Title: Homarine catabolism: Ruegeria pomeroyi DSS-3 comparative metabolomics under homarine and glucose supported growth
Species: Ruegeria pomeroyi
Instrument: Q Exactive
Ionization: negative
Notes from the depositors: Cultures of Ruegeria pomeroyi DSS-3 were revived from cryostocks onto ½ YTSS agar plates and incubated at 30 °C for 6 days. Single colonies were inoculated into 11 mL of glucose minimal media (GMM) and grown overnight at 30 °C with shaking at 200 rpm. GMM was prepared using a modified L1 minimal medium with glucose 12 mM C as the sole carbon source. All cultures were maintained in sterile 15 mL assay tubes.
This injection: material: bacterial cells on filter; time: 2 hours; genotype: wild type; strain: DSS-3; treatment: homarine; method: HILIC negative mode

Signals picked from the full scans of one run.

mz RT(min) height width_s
116.034 24.17 3.7e5 38
250.948 24.17 7.3e4 12
70.029 24.17 6.9e4 7
169.051 24.17 6.7e4 12
137.054 24.19 2.3e5 49
108.056 24.19 2.0e5 91
230.068 24.19 1.4e5 78
178.073 24.19 1.1e5 5
215.057 24.19 1.1e5 68
186.067 24.19 7.3e4 16
234.063 24.19 6.5e4 13
164.939 24.19 5.6e4 7
120.032 24.19 5.3e4 6
69.016 24.20 3.4e5 68
226.819 24.20 1.1e5 38
193.036 24.20 1.0e5 56
165.066 24.20 9.9e4 36
264.074 24.20 6.4e4 19
162.041 24.22 7.5e4 23
149.082 24.22 5.8e4 7
180.077 24.23 2.1e5 79
82.960 24.23 9.5e4 24
113.023 24.23 8.2e4 10
124.027 24.23 8.0e4 24
82.048 24.23 6.1e4 5
259.095 24.25 6.1e4 13
258.100 24.25 5.2e4 9
137.071 24.26 5.6e4 12
192.052 24.28 9.1e4 7
231.088 24.28 8.4e4 31
242.068 24.28 7.3e4 17
181.036 24.28 7.2e4 10
123.030 24.29 2.4e5 35
123.038 24.29 2.3e5 69
90.018 24.29 1.8e5 32
124.003 24.29 1.5e5 11
82.016 24.29 1.5e5 57
214.081 24.29 1.2e5 37
136.998 24.29 9.5e4 8
328.925 24.29 6.4e4 6
152.009 24.29 6.0e4 13
115.050 24.31 2.6e5 79
80.013 24.31 1.5e5 31
121.028 24.31 1.3e5 9
108.039 24.31 9.6e4 14
73.040 24.31 7.6e4 48
122.071 24.31 6.9e4 8
151.038 24.31 6.5e4 18
135.043 24.31 6.4e4 5
88.039 24.32 1.4e5 51
204.052 24.32 9.4e4 28
278.090 24.32 7.4e4 29
228.070 24.32 5.3e4 9
173.046 24.34 4.0e5 96
164.057 24.34 9.1e4 70
176.065 24.34 9.0e4 8
262.095 24.34 7.9e4 22
143.009 24.34 5.0e4 15
203.057 24.35 3.1e5 82
99.027 24.35 2.4e5 52
131.045 24.35 1.6e5 48
120.971 24.35 1.4e5 6
146.054 24.35 1.2e5 94
118.004 24.35 1.2e5 13
178.073 24.35 9.7e4 6
181.025 24.35 9.5e4 20
239.079 24.35 9.2e4 9
195.088 24.35 8.8e4 10
82.048 24.35 8.5e4 11
144.029 24.37 2.6e5 51
106.016 24.37 1.5e5 10
204.089 24.37 1.3e5 19
121.028 24.37 1.2e5 14
68.997 24.37 1.2e5 24
219.052 24.37 1.2e5 60
139.062 24.37 1.1e5 89
183.052 24.37 1.1e5 60
140.009 24.37 9.7e4 22
119.048 24.37 9.4e4 16
115.003 24.37 9.1e4 12
64.005 24.37 7.0e4 16
139.025 24.37 7.0e4 16
144.040 24.37 6.7e4 8
142.033 24.37 6.5e4 6
256.891 24.37 6.3e4 22
234.100 24.37 5.6e4 8
155.057 24.37 5.2e4 5
154.947 24.37 5.1e4 9
217.073 24.39 2.0e5 60
169.072 24.39 9.3e4 9
211.083 24.39 8.6e4 5
276.074 24.39 6.3e4 8
130.050 24.40 8.6e4 51
143.035 24.40 8.3e4 15
149.082 24.40 5.6e4 5
68.024 24.40 5.3e4 8
226.048 24.42 4.5e4 8
125.046 24.43 1.2e5 35
126.055 24.43 8.3e4 24
227.078 24.43 7.9e4 7
75.027 24.43 5.9e4 6
80.916 24.43 5.3e4 8
247.084 24.45 7.8e4 11
267.074 24.45 7.2e4 14
220.072 24.45 6.3e4 12
61.017 24.47 1.9e5 7
156.029 24.47 9.9e4 24
194.068 24.47 9.1e4 26
120.027 24.48 1.2e5 37
111.038 24.48 7.2e4 63
66.034 24.48 6.8e4 7
126.066 24.50 1.2e5 59
225.063 24.50 1.1e5 68
142.050 24.50 9.7e4 43
157.011 24.50 7.8e4 10
155.057 24.50 7.3e4 5
94.012 24.50 4.9e4 6
138.019 24.51 2.1e5 73
107.060 24.51 9.0e4 13
136.039 24.51 8.5e4 34
115.998 24.51 6.7e4 31
151.033 24.51 5.8e4 33
78.958 24.53 7.8e4 24
174.078 24.53 7.4e4 32
213.063 24.53 7.2e4 15
111.030 24.53 6.5e4 5
124.027 24.53 6.4e4 12
275.090 24.53 5.7e4 10
169.025 24.54 1.8e5 39
106.016 24.54 1.6e5 9
121.028 24.54 1.2e5 15
124.059 24.54 7.0e4 7
201.052 24.54 6.4e4 10
141.041 24.54 5.6e4 8
101.023 24.56 3.7e5 60
164.065 24.56 1.1e5 28
61.009 24.56 1.0e5 9
224.067 24.56 7.0e4 6
154.050 24.56 5.0e4 6
196.072 24.57 2.0e5 56
165.077 24.57 1.6e5 55
144.019 24.57 1.3e5 7
200.067 24.57 7.9e4 16
193.073 24.59 4.3e5 85
209.068 24.59 2.2e5 68
248.079 24.59 1.0e5 54
77.013 24.60 1.4e5 33
61.016 24.60 1.1e5 9
213.074 24.60 9.7e4 10
203.093 24.60 8.8e4 7
139.033 24.60 7.5e4 10
201.041 24.60 7.4e4 26
95.032 24.60 6.2e4 8
143.009 24.60 5.8e4 9
208.072 24.62 1.3e5 82
113.023 24.62 8.7e4 21
144.040 24.62 8.2e4 8
250.948 24.62 7.9e4 8
234.063 24.62 7.6e4 22
283.069 24.62 7.5e4 9
262.907 24.62 7.1e4 13
156.056 24.62 6.8e4 17
252.074 24.62 6.7e4 5
137.046 24.63 3.8e5 30
103.039 24.63 7.8e4 24
122.966 24.63 5.3e4 10
140.034 24.65 1.8e5 70
115.002 24.65 8.0e4 6
223.083 24.66 1.4e5 30
167.065 24.66 8.4e4 21
181.036 24.68 1.0e5 31
151.070 24.68 8.3e4 56
111.038 24.68 6.4e4 8
112.998 24.70 3.9e5 64
152.082 24.70 7.2e4 7
63.999 24.70 6.2e4 8
111.030 24.70 4.7e4 5
87.044 24.71 1.9e5 67
142.061 24.71 1.7e5 49
181.061 24.71 9.7e4 63
162.049 24.71 7.8e4 7
262.095 24.71 7.6e4 5
122.071 24.71 7.3e4 19
61.026 24.71 7.1e4 14
100.014 24.71 5.1e4 7
132.029 24.73 1.7e5 31
108.044 24.73 1.4e5 25
61.003 24.73 8.0e4 17
234.099 24.73 6.9e4 10
328.925 24.73 5.8e4 7
139.025 24.73 5.8e4 8
123.935 24.73 5.5e4 20
194.057 24.74 3.1e5 63
190.062 24.74 2.3e5 12
207.052 24.74 2.2e5 11
165.030 24.74 2.1e5 61
221.068 24.74 2.0e5 80
140.054 24.74 9.1e4 28
226.048 24.74 7.9e4 18
204.041 24.74 6.5e4 12
